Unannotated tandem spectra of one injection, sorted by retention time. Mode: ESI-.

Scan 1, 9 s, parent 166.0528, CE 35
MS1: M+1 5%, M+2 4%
166.0527=1.000
122.9660=0.015
80.9636=0.031
79.9557=0.359
68.9942=0.056

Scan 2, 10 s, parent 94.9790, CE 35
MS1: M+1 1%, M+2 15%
94.9790=0.804
76.9684=1.000

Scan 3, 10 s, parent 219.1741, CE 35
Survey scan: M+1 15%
219.2533=0.006
219.2083=0.009
219.1742=1.000
219.1310=0.010
219.0846=0.010

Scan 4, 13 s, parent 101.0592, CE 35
101.0591=0.792
99.0411=0.066
73.0280=0.024
61.9868=0.101
60.9916=0.572
56.9943=1.000

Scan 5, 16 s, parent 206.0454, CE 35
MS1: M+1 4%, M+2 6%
166.0527=1.000
79.9555=0.068

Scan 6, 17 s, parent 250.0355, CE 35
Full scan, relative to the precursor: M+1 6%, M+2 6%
166.0526=1.000
79.9560=0.034

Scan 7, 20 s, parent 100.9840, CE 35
99.0412=0.039
61.9868=0.030
60.9915=0.528
56.9943=1.000

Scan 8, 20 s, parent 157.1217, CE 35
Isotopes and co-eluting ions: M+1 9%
157.1217=1.000
113.0592=0.122
98.9450=0.029
90.9696=0.201
71.0329=0.028

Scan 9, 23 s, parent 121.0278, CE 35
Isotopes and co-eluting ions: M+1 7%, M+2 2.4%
121.0278=1.000
94.9914=0.134
93.0330=0.160
65.0221=0.085

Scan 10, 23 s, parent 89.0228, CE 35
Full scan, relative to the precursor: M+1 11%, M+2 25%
89.0228=1.000
73.0099=0.070
60.0632=0.048

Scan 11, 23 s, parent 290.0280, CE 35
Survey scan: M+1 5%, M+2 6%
288.0809=0.090
242.8765=0.076
166.0528=1.000
156.9196=0.076
92.8673=0.070
82.9532=0.085
79.9558=0.081
71.9299=0.073

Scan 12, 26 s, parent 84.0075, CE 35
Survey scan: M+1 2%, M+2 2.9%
84.0072=1.000
64.9306=0.996
61.0816=0.788
58.0192=0.851
53.9644=0.853
53.0196=0.787
50.9517=0.821

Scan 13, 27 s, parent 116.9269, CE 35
116.9267=1.000
99.9243=0.189
99.0071=0.122
95.9070=0.052
74.9924=0.058
73.0279=0.665
72.9683=0.303
72.0746=0.047
60.9916=0.979

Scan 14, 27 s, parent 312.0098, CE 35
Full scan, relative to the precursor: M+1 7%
296.2456=0.046
177.8367=0.051
166.0527=1.000
79.9556=0.053

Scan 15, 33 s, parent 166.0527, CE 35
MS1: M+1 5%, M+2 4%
166.0527=1.000
140.9762=0.008
122.9656=0.010
80.9635=0.027
79.9557=0.349
68.9942=0.043

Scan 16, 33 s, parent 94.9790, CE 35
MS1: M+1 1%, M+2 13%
94.9789=0.857
76.9684=1.000

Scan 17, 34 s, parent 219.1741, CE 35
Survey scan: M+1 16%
219.2556=0.012
219.2196=0.008
219.1741=1.000
219.1159=0.008
219.0808=0.009

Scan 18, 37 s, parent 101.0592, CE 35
101.0591=0.945
99.0412=0.049
73.0279=0.023
61.9869=0.076
60.9916=0.658
56.9943=1.000

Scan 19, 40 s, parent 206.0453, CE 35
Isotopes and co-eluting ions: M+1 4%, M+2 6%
166.0527=1.000
79.9557=0.050

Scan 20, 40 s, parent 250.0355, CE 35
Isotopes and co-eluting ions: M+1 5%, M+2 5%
166.0528=1.000
79.9560=0.022

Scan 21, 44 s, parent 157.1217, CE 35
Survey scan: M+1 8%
157.1218=1.000
113.0591=0.092
95.0488=0.024
90.9696=0.184

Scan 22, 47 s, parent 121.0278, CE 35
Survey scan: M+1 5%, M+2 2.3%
121.0276=1.000
117.0907=0.084
104.0418=0.075
93.0329=0.160
85.1188=0.077
79.9557=0.109

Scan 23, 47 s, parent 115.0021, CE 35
115.0020=0.075
71.0488=0.099
71.0122=1.000
68.9943=0.158
59.0125=0.055

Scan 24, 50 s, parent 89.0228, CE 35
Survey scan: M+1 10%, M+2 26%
89.0228=1.000
73.0099=0.072
59.0122=0.051
50.0766=0.041

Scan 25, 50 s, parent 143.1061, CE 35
143.1060=1.000
101.0758=0.089
99.0437=0.193
78.9985=0.158
73.9114=0.083

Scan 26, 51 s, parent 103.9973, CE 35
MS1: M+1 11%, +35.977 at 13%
94.5672=0.069
76.0305=0.062
60.0076=1.000
51.5472=0.052

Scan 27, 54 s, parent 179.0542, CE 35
179.0543=1.000
161.0070=0.593
80.9365=0.587
72.9934=0.517
71.0384=0.673

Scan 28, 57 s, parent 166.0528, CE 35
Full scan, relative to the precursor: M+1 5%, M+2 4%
166.0527=1.000
122.9655=0.019
80.9636=0.035
79.9557=0.369
68.9941=0.050

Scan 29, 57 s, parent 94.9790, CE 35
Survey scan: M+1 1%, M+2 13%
94.9789=0.808
76.9684=1.000

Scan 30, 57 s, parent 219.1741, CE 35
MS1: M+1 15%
219.2531=0.006
219.1741=1.000
219.1158=0.008
219.0854=0.011

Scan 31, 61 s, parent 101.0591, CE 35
101.0591=0.807
99.0410=0.046
73.0277=0.044
61.9867=0.065
60.9916=0.530
56.9943=1.000

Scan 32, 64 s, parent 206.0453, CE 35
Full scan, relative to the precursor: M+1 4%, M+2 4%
166.0527=1.000
79.9557=0.063

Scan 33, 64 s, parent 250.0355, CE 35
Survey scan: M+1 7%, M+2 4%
166.0527=1.000
79.9558=0.028

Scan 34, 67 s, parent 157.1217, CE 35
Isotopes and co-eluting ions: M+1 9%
157.1218=1.000
125.3380=0.032
113.0591=0.123
90.9698=0.172
72.2138=0.027
50.6210=0.026

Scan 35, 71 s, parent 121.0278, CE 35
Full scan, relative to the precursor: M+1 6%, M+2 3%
121.0279=1.000
107.9390=0.123
94.9909=0.159
93.0329=0.145
79.9558=0.267
53.0492=0.107

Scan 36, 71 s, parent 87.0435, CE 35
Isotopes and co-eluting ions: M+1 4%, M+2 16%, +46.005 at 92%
87.0436=1.000
82.2255=0.062
75.3701=0.059
75.2995=0.049
70.9952=0.052
50.2303=0.052

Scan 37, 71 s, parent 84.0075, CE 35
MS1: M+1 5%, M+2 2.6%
77.5811=0.956
55.4577=0.781
54.4188=0.729
54.0945=1.000

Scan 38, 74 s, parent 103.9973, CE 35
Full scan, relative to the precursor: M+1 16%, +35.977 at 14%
101.9232=0.061
75.1061=0.052
60.0076=1.000
55.9641=0.042

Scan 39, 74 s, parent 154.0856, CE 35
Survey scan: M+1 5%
154.0857=1.000
127.0246=0.201
91.0038=0.079
85.0026=0.089

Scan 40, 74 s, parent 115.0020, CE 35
115.0020=0.083
71.0485=0.108
71.0123=1.000
68.9941=0.094
59.9898=0.036
59.0124=0.049

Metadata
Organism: Mus musculus
Acquired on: Thermo Q Exactive Orbitrap
Preparation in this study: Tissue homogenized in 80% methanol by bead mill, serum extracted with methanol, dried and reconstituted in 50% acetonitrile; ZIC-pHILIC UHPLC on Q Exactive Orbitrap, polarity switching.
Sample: material: fetal brain; health: normal pregnancy (euglycemic); time: embryonic day 15; genotype: wild type dam; treatment: 13C-glucose infusion of dam for 3 hours
Dataset: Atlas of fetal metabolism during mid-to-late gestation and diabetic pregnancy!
